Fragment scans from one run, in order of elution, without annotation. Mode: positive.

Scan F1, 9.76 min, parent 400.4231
101.0922 5
109.0987 15
155.0966 22
171.1423 40
173.1015 24
173.1493 20
191.0188 24
199.0801 73
299.1348 19
299.1666 25
300.1725 18
305.2284 23
311.2799 24
311.3055 17
314.2072 5
325.2036 11
326.9502 10
347.3717 13
359.1454 15
364.4201 17
382.3332 21
382.4250 100
383.3969 17
383.4478 18
384.3442 16

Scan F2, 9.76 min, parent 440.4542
95.0941 13
129.0913 13
158.0707 14
249.2456 6
281.1006 12
286.2460 9
295.2971 7
305.1473 12
331.2621 12
360.2496 4
360.3900 7
361.6827 4
362.8898 5
395.3973 3
406.2737 9
420.4048 10
423.2773 7
423.4468 15
424.4410 17
425.4040 8
437.3395 5
440.4586 100

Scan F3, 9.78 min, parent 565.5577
154.1195 5
204.1733 4
227.2019 7
233.1493 4
250.2549 11
262.2585 7
263.2660 5
264.2725 6
271.2573 5
278.2854 8
281.2969 19
282.2792 100
283.2856 21
283.3240 4
299.3110 20
300.3055 8
309.3316 18
310.3153 58
310.3647 8
311.3191 19
327.3350 15
327.3721 7
550.5288 8
563.4378 5
563.4966 4

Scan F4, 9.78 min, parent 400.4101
93.0754 16
101.0668 15
124.0875 18
137.0684 24
171.1477 12
187.9869 4
199.0679 7
200.0723 9
201.1540 8
225.1639 13
242.1862 12
255.1432 11
296.2957 6
299.1589 16
311.3092 17
312.2859 13
339.3933 11
352.3949 14
364.3812 22
382.4093 100
383.4000 27
385.7741 4
398.3851 17

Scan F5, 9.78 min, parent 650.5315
93.0741 60
99.0452 46
110.1131 46
124.0937 40
142.0863 43
196.1700 38
205.2025 38
209.1102 37
213.1156 53
217.1971 48
231.1907 46
239.1638 42
241.1995 64
241.2249 72
242.2222 51
248.2394 45
255.2107 91
255.2689 43
269.2488 56
276.2821 55
311.3127 43
334.2681 79
335.2494 47
339.3143 43
402.3635 100
434.3266 43
518.8580 43
635.5735 39

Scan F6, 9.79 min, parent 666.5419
95.0850 7
106.0854 8
109.1017 11
118.0884 9
118.1103 9
157.1271 11
174.1481 9
175.1353 8
179.1105 11
190.1495 7
213.1839 14
227.2031 9
228.2034 7
241.2150 11
258.2333 10
280.2665 9
283.2561 10
284.2747 12
285.2694 9
295.2052 20
350.2736 13
402.3323 23
418.3332 8
486.4790 7
663.4581 15
664.4678 11
664.5681 16
666.5475 100

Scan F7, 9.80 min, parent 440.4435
97.1042 36
175.1456 8
179.1375 21
192.0636 13
203.1138 18
221.2063 20
228.2013 17
234.2226 14
237.2694 16
251.1251 11
261.1831 16
267.0218 12
325.1690 14
327.1301 8
343.1843 23
381.2882 17
382.3977 12
395.4503 20
421.3628 7
422.4086 10
422.4455 10
423.3939 16
424.4196 26
424.4455 18
425.2387 7
438.3623 17
438.4301 18
440.4409 100

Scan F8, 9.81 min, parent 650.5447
96.0731 66
105.0684 64
117.0973 55
131.1028 49
137.1245 56
173.1294 48
175.0841 56
175.1430 99
181.1486 61
200.1660 65
228.2102 60
233.1895 80
241.2179 65
248.1296 48
248.2464 78
259.1509 57
266.1618 59
334.2690 95
334.2978 100
334.3269 48
337.1047 49
366.3379 48
402.3827 90
556.4605 48
647.4202 77
647.5245 69
648.4613 77
648.5423 59

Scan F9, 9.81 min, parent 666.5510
133.1096 44
163.1422 34
183.0045 42
211.1594 36
228.2097 59
249.2037 32
255.2292 61
255.9908 36
257.1025 55
269.2281 35
284.2648 36
303.2931 34
343.2314 51
350.2452 38
369.3572 43
390.2825 34
431.1064 34
447.0927 40
505.2722 44
519.2233 32
620.3631 41
626.0073 36
649.5348 64
649.6599 36
663.5061 41
664.4299 93
664.4923 42
666.5479 100

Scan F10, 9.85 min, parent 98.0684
97.0805 31
97.1012 15
98.0721 100
98.3627 5

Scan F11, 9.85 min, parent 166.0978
104.0531 9
120.0794 14
124.0854 13
125.0890 8
142.0589 11
166.0993 100

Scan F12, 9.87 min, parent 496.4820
79.0461 13
95.0824 12
98.9746 10
111.0961 12
111.1105 10
133.0791 9
226.2207 12
240.2223 100
241.2257 24
244.2202 17
255.2507 10
258.2369 40
268.2627 18
268.2967 9
272.2429 13
282.2891 23
282.3087 19
283.3034 13
286.2691 17
286.3098 11
295.2223 12
300.2975 10
336.9533 13
377.4116 12
440.2044 9
477.4442 13
477.4935 11
496.4811 13

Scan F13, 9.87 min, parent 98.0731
98.0703 100
98.0938 19

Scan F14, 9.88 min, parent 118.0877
100.0468 10
118.0849 100

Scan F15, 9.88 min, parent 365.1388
115.0654 5
165.0822 7
196.1099 8
199.0264 8
244.1787 5
277.1742 4
279.1511 6
303.2204 5
305.1132 5
305.1337 9
307.1674 10
309.1691 7
311.0497 7
323.1702 12
344.0213 2
346.2317 5
348.2497 4
349.2483 4
363.1394 4
363.1593 3
363.2202 18
363.2518 9
365.1384 100

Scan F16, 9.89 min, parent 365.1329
107.0871 2
109.0969 2
153.1233 3
205.1328 3
252.8699 3
259.0857 3
267.1657 3
283.1352 2
287.1676 2
309.1631 2
319.1800 2
323.1402 1
328.3340 2
363.1687 7
363.2701 1
363.3172 3
365.1355 100

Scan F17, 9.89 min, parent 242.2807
161.1142 100
188.0897 78
200.0361 41
200.0953 53
205.1892 45
240.1610 69

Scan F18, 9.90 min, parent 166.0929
120.0722 32
124.0860 100
126.1175 26
139.0856 36
148.0972 37
155.9718 16
164.1215 23

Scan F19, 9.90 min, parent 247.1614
124.0861 100
125.0868 11
165.1135 5

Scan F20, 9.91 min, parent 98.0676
97.0790 14
98.0707 100
98.1279 2

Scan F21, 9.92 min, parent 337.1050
123.0893 10
174.0905 18
200.9382 17
200.9778 13
207.1343 15
226.9662 8
227.7474 5
269.0234 4
270.9873 13
317.0236 13
337.1001 100

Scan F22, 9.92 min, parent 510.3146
132.0742 38
142.9383 100
207.9624 64
226.9390 58
248.1609 39
268.0699 45
271.2306 57
275.0632 84
278.2817 38
281.0173 45
309.0612 58
309.0926 61
326.1807 65
357.1816 38
382.0994 37
398.2734 26
447.7157 15
452.8568 25
466.9614 45
507.1367 36

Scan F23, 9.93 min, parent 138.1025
97.0691 100

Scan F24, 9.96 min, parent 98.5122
87.0000 100
87.0210 94
88.0036 55
96.0099 50
97.0013 39

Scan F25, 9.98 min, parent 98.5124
77.9904 32
87.0033 100
87.1179 6
88.0112 71
96.0070 45

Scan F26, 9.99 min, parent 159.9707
96.9735 5
97.9628 52
113.9689 24
114.9578 26
124.0911 13
131.9743 14
133.9849 19
141.9449 41
149.9699 14
149.9823 21
159.9678 100

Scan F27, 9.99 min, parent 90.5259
77.9927 34
81.9290 35
86.9952 100

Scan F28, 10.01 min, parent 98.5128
78.0017 6
87.0038 100
88.0220 14
90.0096 16
90.9352 15
90.9536 30
96.0072 28
96.9883 11

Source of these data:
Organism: Homo sapiens
Acquired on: maXis
Preparation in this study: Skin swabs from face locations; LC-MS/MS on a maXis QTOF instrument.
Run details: treatment: Colgate facial cleanser; time: day 1, 8 hours after first use; material: facial skin swab
Title: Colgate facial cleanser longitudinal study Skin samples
